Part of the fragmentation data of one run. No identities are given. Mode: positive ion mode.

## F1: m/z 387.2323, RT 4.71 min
strong (>30%): 74.0966 175.0153 268.0959 286.1070 331.1292
medium (5-30%): 171.1792 269.1036 287.1123 314.1413
weak (<5%): 58.0406 116.9250 206.8749

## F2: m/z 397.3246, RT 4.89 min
strong (>30%): 379.3135 380.3160 397.3243
medium (5-30%): 381.3207
weak (<5%): 69.0451 71.0861 101.0602 111.0450 129.0556

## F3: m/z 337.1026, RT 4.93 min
strong (>30%): 292.8426 308.0930 309.0971 315.8901
medium (5-30%): 211.7711

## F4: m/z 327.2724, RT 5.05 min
strong (>30%): 95.0158 263.9111
medium (5-30%): 77.0058 98.9850 109.1015 118.0325 235.8975 239.1348 241.2913 262.8968 286.9237 310.3118 327.2769
weak (<5%): 71.0862 95.0861

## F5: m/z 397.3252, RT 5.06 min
strong (>30%): 379.3133 380.3164
medium (5-30%): 115.9640 145.0444 333.8294 381.3229 397.3244
weak (<5%): 57.0706 69.0452 71.0861 111.0447 129.0557 133.9755 147.0667 296.2984

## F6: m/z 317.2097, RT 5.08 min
strong (>30%): 317.2088
medium (5-30%): 69.0706 150.8084 253.8645 271.2080 271.8756 272.8792

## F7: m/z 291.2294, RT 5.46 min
strong (>30%): 57.0704 61.9599 69.0705 71.0500 71.0862 81.0703 85.0651 89.0602 95.0861 107.0709 107.9680 109.1017 119.0867 123.1178 149.0247 149.1336 255.2134 273.2240

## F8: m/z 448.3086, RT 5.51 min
strong (>30%): 145.0649 201.1274 319.1531 375.2161
medium (5-30%): 57.0702 202.1310 257.1901 273.1488 283.1352 301.1479 320.1589 321.2125 329.2138 339.2236 376.2201
weak (<5%): 127.0766 145.0871 302.1517

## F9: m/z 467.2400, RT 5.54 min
strong (>30%): 189.0055 339.1832 341.1782
medium (5-30%): 170.9955 174.9897 181.0522 185.0133 191.0010 195.0711 199.0260 203.0210 213.0422 217.0365 227.0573 337.1680 340.1858 357.1936 380.2088

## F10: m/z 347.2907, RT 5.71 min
strong (>30%): 347.2916
medium (5-30%): 174.1301 302.2497
weak (<5%): 57.0708 69.0706 90.9772 123.1177 158.9649 179.9939 245.2273

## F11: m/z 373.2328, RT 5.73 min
strong (>30%): 90.9765 327.2261
medium (5-30%): 73.0294 328.2335 329.2489 333.0659
weak (<5%): 65.0665 79.0780 115.1198

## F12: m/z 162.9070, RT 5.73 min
strong (>30%): 122.0725
medium (5-30%): 61.9410 65.9923 81.0453 82.0531 113.9648 122.0625 123.0128 123.0803 123.0928 147.0931

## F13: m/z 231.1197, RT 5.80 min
strong (>30%): 174.1284 184.8893
medium (5-30%): 61.9807 90.9769 101.0161 123.9731 167.9638 204.0248 212.1279 213.1281 225.2307

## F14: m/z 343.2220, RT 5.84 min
strong (>30%): 343.2218
medium (5-30%): 90.9773 299.1940
weak (<5%): 62.9822 80.9485 89.0602 95.0158 107.9676 133.0869 176.0734 215.9183 277.0273 304.1573 318.8300

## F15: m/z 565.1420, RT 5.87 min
strong (>30%): 90.9765 158.9638 226.9512 329.2417
medium (5-30%): 330.2466 429.1755
weak (<5%): 316.3314 430.1744

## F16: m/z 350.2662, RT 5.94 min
strong (>30%): 304.2599 350.2668
medium (5-30%): 90.9770 305.2692 311.1294
weak (<5%): 69.0701 71.0861 83.0860 85.1020 95.0860 108.1129 213.9857 267.2966

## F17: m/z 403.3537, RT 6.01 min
strong (>30%): 90.9766 158.9639 403.3557
medium (5-30%): 64.9781 226.9518
weak (<5%): 68.9327 71.9090 78.0751 150.9226

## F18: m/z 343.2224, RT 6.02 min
strong (>30%): 107.9667 343.2218
medium (5-30%): 89.0603 90.9772 299.2004
weak (<5%): 105.0340 118.9009 184.1377 251.0857 315.1583

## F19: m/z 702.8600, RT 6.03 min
strong (>30%): 90.9766 158.9638 226.9515
medium (5-30%): 294.9426 362.9290
weak (<5%): 52.0239 83.9232 91.0580 275.8178 616.8553

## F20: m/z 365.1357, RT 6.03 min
strong (>30%): 90.9766 184.8889 365.1365
medium (5-30%): 57.0706 82.9229 158.9650 162.9994 187.0678 303.2338 319.2285 325.8103

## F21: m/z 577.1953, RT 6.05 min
strong (>30%): 90.9766 327.2267 373.2328
medium (5-30%): 73.0293 158.9648 168.0872 190.9391 206.1326 226.9570 313.7980 328.2362 343.2272 374.2404 417.6799

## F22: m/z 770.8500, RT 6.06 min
strong (>30%): 90.9765 158.9637 226.9512
medium (5-30%): 239.9183 283.9043 293.3680 294.9431 362.9312 503.2297 704.1927
weak (<5%): 52.9459 73.0865 74.0015 75.9483 98.9127

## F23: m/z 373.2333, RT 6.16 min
strong (>30%): 90.9765 327.2264
medium (5-30%): 158.9660 328.2352 373.2357
weak (<5%): 146.9778 189.1221 191.2136 199.8833 204.9400 238.9103 358.1853

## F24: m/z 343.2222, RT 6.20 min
strong (>30%): 107.9680 343.2223
medium (5-30%): 89.0602 90.9775 133.0874 252.1189 299.1996
weak (<5%): 62.9140 75.9868

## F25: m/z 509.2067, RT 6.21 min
strong (>30%): 90.9765 327.2267 373.2324 469.3288
medium (5-30%): 89.0600 98.9209 158.9653 208.7857 226.9540 254.9252 305.7068 306.8970 328.2330 355.1578 374.2412 428.7105 479.6600
weak (<5%): 285.9014

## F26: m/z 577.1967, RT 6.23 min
strong (>30%): 90.9765 327.2258 373.2323
medium (5-30%): 73.0287 147.0567 153.8845 158.9656 306.0857 328.2341 343.2272 360.1115 374.2405 397.0759 481.7484 523.9923

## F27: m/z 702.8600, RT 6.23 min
strong (>30%): 90.9765 158.9639 226.9513
medium (5-30%): 91.0576 294.9428 362.9315
weak (<5%): 89.0126 355.0729 356.0810 538.6864

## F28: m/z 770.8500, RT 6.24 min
strong (>30%): 90.9766 158.9639 226.9513
medium (5-30%): 294.9424 481.9354
weak (<5%): 83.0884 122.8474 244.0013 267.8370 331.1716 632.0262

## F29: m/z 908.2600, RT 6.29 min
strong (>30%): 91.0572 167.0574 225.0468 299.0659 355.0755 359.0353
medium (5-30%): 73.0475 90.9771 239.0965 285.0108 301.0604 348.6577 356.0763 360.0356 429.0982 430.0942 513.9780 852.2927

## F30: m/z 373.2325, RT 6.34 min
strong (>30%): 90.9765 327.2267
medium (5-30%): 158.9660 328.2288
weak (<5%): 58.0777 139.9897

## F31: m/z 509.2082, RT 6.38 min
strong (>30%): 90.9765 327.2259 373.2328
medium (5-30%): 89.0602 158.9649 328.2353 374.2433
weak (<5%): 95.9166 218.1079 235.0648 306.9012 390.8586

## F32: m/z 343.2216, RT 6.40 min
strong (>30%): 107.9667 343.2215
medium (5-30%): 89.0603 90.9773 133.0873 245.8764 299.1995
weak (<5%): 56.0225 61.0350 76.8973 94.8629 130.1726

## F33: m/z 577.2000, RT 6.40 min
strong (>30%): 90.9765 327.2265 373.2321
medium (5-30%): 73.0291 158.9654 328.2326 374.2398 441.2271 478.2982
weak (<5%): 58.0893 72.9609

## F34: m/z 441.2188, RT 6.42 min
strong (>30%): 90.9765 327.2256 373.2329
medium (5-30%): 158.9663 328.2348 374.1977 374.2431
weak (<5%): 83.0351 170.1178 184.1120 235.9831 271.1562 279.2352 433.2172

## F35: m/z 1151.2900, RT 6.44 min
strong (>30%): 73.0470 91.0573 299.0606 356.0698 357.0677
medium (5-30%): 93.0544 167.0552 225.0422 285.0082 286.0084 287.0110 300.0612 301.0583 355.0691 358.0679 359.0334 360.0279 361.0257

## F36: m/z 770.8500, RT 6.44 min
strong (>30%): 90.9765 158.9639 226.9512
medium (5-30%): 294.9413 362.9321
weak (<5%): 130.1536 131.0289 137.1097 296.8210 455.4650 728.7875

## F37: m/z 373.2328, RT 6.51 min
strong (>30%): 90.9765 327.2261
medium (5-30%): 328.2299 373.2364
weak (<5%): 158.9652 329.2408

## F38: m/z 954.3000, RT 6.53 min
strong (>30%): 237.0789 238.0792
medium (5-30%): 239.0801
weak (<5%): 181.0731 223.0659 311.1005 343.2287 485.2791 760.2934 876.8240

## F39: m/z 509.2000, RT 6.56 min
strong (>30%): 90.9765 327.2266 373.2319
medium (5-30%): 158.9658 328.2361 374.2430
weak (<5%): 76.0750 247.9910 384.2180

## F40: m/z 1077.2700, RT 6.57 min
strong (>30%): 91.0584 357.0751
medium (5-30%): 73.0478 93.0553 167.0581 225.0463 285.0144 286.0152 287.0121 299.0666 300.0672 301.0647 355.0768 356.0700 358.0760 359.0339 360.0356 361.0336

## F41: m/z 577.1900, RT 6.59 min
strong (>30%): 90.9765 327.2262 373.2320
medium (5-30%): 158.9657 216.9275 328.2325 374.2413 402.8176 407.7256 487.9524
weak (<5%): 71.0444

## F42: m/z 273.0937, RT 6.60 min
strong (>30%): 273.0937
weak (<5%): 85.0543 88.0759 90.9768 114.9534 137.9925 142.8914 150.1044 185.9016 203.1462 233.0789

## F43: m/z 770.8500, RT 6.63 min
strong (>30%): 90.9765 158.9638 226.9512
medium (5-30%): 294.9434 362.9284
weak (<5%): 58.9291 58.9319 63.9578 92.9963 251.2209 430.9185 455.2337 467.7224 478.7005 649.8131 736.3865

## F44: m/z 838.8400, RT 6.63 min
strong (>30%): 90.9765 158.9639 226.9512
medium (5-30%): 294.9410 660.5247
weak (<5%): 98.0717 192.9282 201.0800

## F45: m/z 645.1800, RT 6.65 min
strong (>30%): 90.9766 327.2267 373.2321
medium (5-30%): 158.9660 312.2234 328.2343 343.2262 367.2223 374.2433 406.7439 483.5450 489.6809
weak (<5%): 72.0838

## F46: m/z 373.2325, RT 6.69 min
strong (>30%): 90.9765 327.2259
medium (5-30%): 158.9651 327.1905 328.2293 373.2368
weak (<5%): 329.2405

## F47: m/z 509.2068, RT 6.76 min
strong (>30%): 90.9765 327.2257 373.2325
medium (5-30%): 327.1895 328.2349 374.2418
weak (<5%): 57.9163 81.0367 101.9844 117.9329 119.0741 351.7355 400.7478

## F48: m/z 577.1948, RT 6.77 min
strong (>30%): 90.9765 327.2264 373.2324
medium (5-30%): 158.9659 328.2339 374.2411 445.3307
weak (<5%): 76.0366 76.9893

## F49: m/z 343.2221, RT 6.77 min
strong (>30%): 343.2222
medium (5-30%): 90.9771 107.9678 299.2002
weak (<5%): 90.0939 129.9274 132.0457

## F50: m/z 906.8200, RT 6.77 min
strong (>30%): 90.9765 158.9638 226.9513
medium (5-30%): 88.0585 91.0582 294.9414 300.0676 362.9294 555.7722
weak (<5%): 89.1002 107.9309 147.9871 161.0555

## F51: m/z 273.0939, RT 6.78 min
strong (>30%): 273.0936
weak (<5%): 86.0608 90.9769 109.0781 150.1025 223.1554 233.0782 256.2659

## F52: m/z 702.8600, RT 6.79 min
strong (>30%): 90.9765 158.9639 226.9512
medium (5-30%): 91.0580 294.9429 362.9254
weak (<5%): 223.0671 227.9578 355.0742 359.0319

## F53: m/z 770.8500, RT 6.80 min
strong (>30%): 90.9764 158.9640 226.9512
medium (5-30%): 294.9418 362.9313
weak (<5%): 51.0644 104.0577 155.9187 162.9408 195.8441 227.9576 290.0608 305.1096 519.3399 567.5629

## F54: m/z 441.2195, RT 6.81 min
strong (>30%): 90.9766 327.2260 373.2324
medium (5-30%): 59.0610 158.9651 328.2289 374.2362
weak (<5%): 84.0316 91.9286 293.8733 303.2050 369.1797

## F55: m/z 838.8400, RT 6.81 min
strong (>30%): 90.9765 158.9638 226.9511
medium (5-30%): 294.9412 362.9329
weak (<5%): 62.9600 73.0290 91.9235 416.7242 430.9199 456.2570 716.7915 782.8193

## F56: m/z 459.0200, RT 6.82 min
strong (>30%): 255.0577
medium (5-30%): 90.9771 120.9879 158.9654 166.2067 235.0548 323.0472 390.3074

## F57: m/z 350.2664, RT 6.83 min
strong (>30%): 304.2600 350.2662
medium (5-30%): 89.0609 305.2690 311.1286
weak (<5%): 52.0818 57.0702 90.9773 159.0365 314.3468

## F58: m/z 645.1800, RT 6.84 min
strong (>30%): 90.9766 327.2259 373.2320
medium (5-30%): 283.8313 328.2339 374.2405 441.2223 521.1862
weak (<5%): 343.2280

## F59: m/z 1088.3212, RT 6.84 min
strong (>30%): 91.0572 237.0789 285.0086 299.0604 355.0695 359.0280
medium (5-30%): 73.0470 167.0552 225.0424 238.0799 239.0970 300.0607 301.0591 356.0703 357.0674 360.0286 361.0263 371.1008

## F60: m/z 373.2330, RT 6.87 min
strong (>30%): 90.9765 327.2263
medium (5-30%): 328.2299 373.2365
weak (<5%): 158.9651 201.0894 319.2484 329.2432

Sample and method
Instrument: Q Exactive
Preparation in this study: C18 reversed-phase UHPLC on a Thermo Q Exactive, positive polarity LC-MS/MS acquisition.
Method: C18 RP-UHPLC, positive mode, Q Exactive
Run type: standard
Dataset: ONR HumanStudy
